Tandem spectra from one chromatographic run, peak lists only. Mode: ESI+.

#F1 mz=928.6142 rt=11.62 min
Tall (25-100%): 928.614 | Medium (5-25%): 313.273 326.179 327.176 344.185 345.184 354.170 372.179 390.191 391.192 506.224 563.361 593.504 756.465 808.580 868.586 869.600 924.653

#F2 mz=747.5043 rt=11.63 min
Tall (25-100%): 251.093 709.379 747.503 | Medium (5-25%): 205.087 233.082 252.096 269.102 575.356 635.374 687.481 688.486 710.382 711.382 744.538 745.541 | Short (0-5%): 223.096 515.334 684.512

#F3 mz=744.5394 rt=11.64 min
Tall (25-100%): 233.081 251.092 269.103 575.354 687.479 742.523 744.537 | Medium (5-25%): 205.086 223.096 234.081 252.094 308.149 572.393 635.374 684.515 685.519 688.484 709.378

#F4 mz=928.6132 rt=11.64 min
Tall (25-100%): 928.613 | Medium (5-25%): 280.169 298.186 313.277 326.171 344.185 354.165 372.178 373.182 390.193 563.367 808.569 816.477 817.493 868.595 869.593 870.609 925.632

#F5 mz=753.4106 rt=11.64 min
Tall (25-100%): 709.380 710.382 711.379 712.380 | Medium (5-25%): 184.072 313.272 713.390 749.513 750.513 751.520 | Short (0-5%): 252.098 337.270 695.345 714.384 750.648

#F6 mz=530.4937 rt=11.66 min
Tall (25-100%): 530.492 | Medium (5-25%): 105.003 169.195 273.184 291.203 345.211 528.549 | Short (0-5%): 469.797

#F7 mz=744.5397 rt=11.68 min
Tall (25-100%): 251.093 269.102 744.539 | Medium (5-25%): 205.088 223.099 233.082 252.097 270.104 308.149 493.279 497.310 572.393 632.410 684.516 687.482 688.484 709.379 742.523

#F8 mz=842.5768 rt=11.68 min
Tall (25-100%): 346.164 842.575 | Medium (5-25%): 282.149 300.160 318.169 328.153 347.169 364.177 610.402 670.425 671.416 722.537 730.461 775.539 782.552 783.560 840.616 | Short (0-5%): 122.094

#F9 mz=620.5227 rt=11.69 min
Tall (25-100%): 620.521 | Medium (5-25%): 178.174 311.300 326.231 600.562 602.514 618.416 | Short (0-5%): 111.121 145.103 257.236 323.185 339.288 582.559 603.522 617.437 618.496

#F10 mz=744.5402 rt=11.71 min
Tall (25-100%): 251.092 744.538 | Medium (5-25%): 205.087 262.142 269.100 308.150 463.229 572.393 575.355 632.416 633.414 684.520 687.482 709.377 742.519 | Short (0-5%): 252.097 270.107 688.485

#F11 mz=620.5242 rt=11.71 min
Tall (25-100%): 620.523 | Medium (5-25%): 600.587 618.478 | Short (0-5%): 147.100 246.226 339.292 340.381 553.380 601.618 604.502 605.467 617.488 618.331 618.434

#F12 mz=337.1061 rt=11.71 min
Tall (25-100%): 337.105 | Medium (5-25%): 170.193 296.155 335.176 335.225

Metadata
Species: Cyanobacteria
Instrument: maXis
Preparation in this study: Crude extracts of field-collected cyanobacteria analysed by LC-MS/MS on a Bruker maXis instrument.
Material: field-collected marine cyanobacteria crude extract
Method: maXis LC-MS/MS
Title: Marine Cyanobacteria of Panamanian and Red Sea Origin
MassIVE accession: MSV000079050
